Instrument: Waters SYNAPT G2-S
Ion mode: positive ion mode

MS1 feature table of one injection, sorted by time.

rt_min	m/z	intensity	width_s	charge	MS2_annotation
2.85	589.296	2.0e3	42	-
2.85	602.282	1.9e3	38	-
3.00	213.160	2.1e4	17	-
3.00	185.165	9.7e3	17	-
3.00	344.254	9.6e3	12	-
3.00	662.314	4.9e3	21	-
3.00	219.113	2.1e3	24	-
3.06	575.283	3.0e4	16	-
3.06	761.366	9.1e3	34	-
3.06	639.323	4.1e3	16	-
3.06	644.362	3.1e3	33	-
3.06	599.273	1.7e3	34	-
3.14	649.319	2.8e4	17	1	C30H45N6O10+
3.14	473.296	5.5e3	34	-
3.14	239.090	4.3e3	17	-
3.14	609.302	2.2e3	50	-
3.20	415.292	1.6e4	29	-
3.20	559.345	9.7e3	26	-
3.20	231.171	8.7e3	17	-
3.20	385.220	2.5e3	17	-
3.20	750.367	1.9e3	33	-
3.28	587.339	3.3e4	17	1	C26H47N6O9+
3.28	376.225	1.5e4	12	-
3.28	245.132	9.1e3	22	-
3.28	530.318	4.5e3	17	-
3.28	445.302	1.9e3	34	-
3.34	674.371	1.2e4	38	-
3.34	602.340	3.2e3	33	-
3.43	688.386	4.1e3	24	-
3.43	560.326	1.8e3	29	-
3.43	748.344	1.7e3	41	-
3.43	620.305	1.6e3	29	-
3.55	273.167	4.2e3	16	-
3.55	493.265	3.2e3	25	-
3.55	227.176	3.2e3	29	-
3.55	358.270	2.2e3	29	-
3.55	140.068	2.2e3	215	-
3.63	609.327	1.6e4	34	1
3.63	378.238	1.1e4	29	-
3.63	229.141	2.5e3	29	-
3.69	678.326	1.8e3	24	1
3.77	443.322	3.2e3	25	-
3.77	693.347	1.9e3	29	-
3.77	179.064	1.8e3	17	-
3.77	654.308	1.7e3	29	-
3.91	573.359	4.0e3	16	-
3.97	459.317	1.9e4	20	-
3.97	185.115	9.4e3	17	-
4.03	608.271	3.0e3	34	-
4.03	500.344	2.3e3	34	-
4.25	657.300	2.1e3	17	-
4.39	190.933	2.7e3	180	-
4.39	144.102	1.8e3	253	-
4.45	721.339	1.9e3	32	-
4.58	569.324	2.9e3	20	2
4.64	716.381	1.3e4	20	-
4.72	233.079	5.2e3	20	-
4.72	141.958	2.0e3	258	-
4.78	637.612	3.3e3	12	-
4.78	601.356	2.4e3	25	-
4.78	638.285	2.2e3	20	-
4.78	690.306	2.0e3	20	1
4.92	785.400	1.9e3	42	1
5.06	137.987	4.5e3	211	-
5.12	507.280	2.4e3	20	-
5.12	268.910	2.1e3	156	-
5.20	113.964	5.8e3	361	-
5.20	195.912	3.8e3	181	-
5.20	457.337	1.7e3	28	-
5.45	735.590	3.8e4	17	2
5.45	735.841	3.4e4	17	1
5.45	735.340	2.3e4	20	1
5.45	655.344	9.1e3	25	1
5.45	830.725	3.8e3	15	3
5.45	651.360	2.4e3	12	-
5.59	846.429	3.0e3	50	-
5.67	708.330	3.9e3	21	-
5.73	489.308	5.2e3	21	-
5.82	668.302	4.3e3	21	-
5.88	816.453	6.3e3	25	-
5.88	747.367	2.3e3	38	-
5.88	793.398	1.8e3	21	-
5.94	707.360	5.2e3	12	-
5.94	809.414	4.6e3	12	-
5.94	737.375	3.7e3	43	-
5.94	696.327	3.6e3	17	-
5.94	776.387	1.9e3	39	-
5.94	722.356	1.8e3	30	-
5.94	722.383	1.7e3	39	-
5.94	735.374	1.6e3	30	-
6.02	636.348	2.4e3	42	-
6.02	746.386	2.1e3	30	-
6.02	768.379	2.0e3	16	-
6.02	666.360	1.9e3	56	-
6.02	465.357	1.8e3	30	-
6.02	842.413	1.8e3	21	-
6.02	832.394	1.8e3	39	-
6.02	843.394	1.7e3	37	-
6.02	773.388	1.7e3	25	-
6.02	730.344	1.7e3	30	-
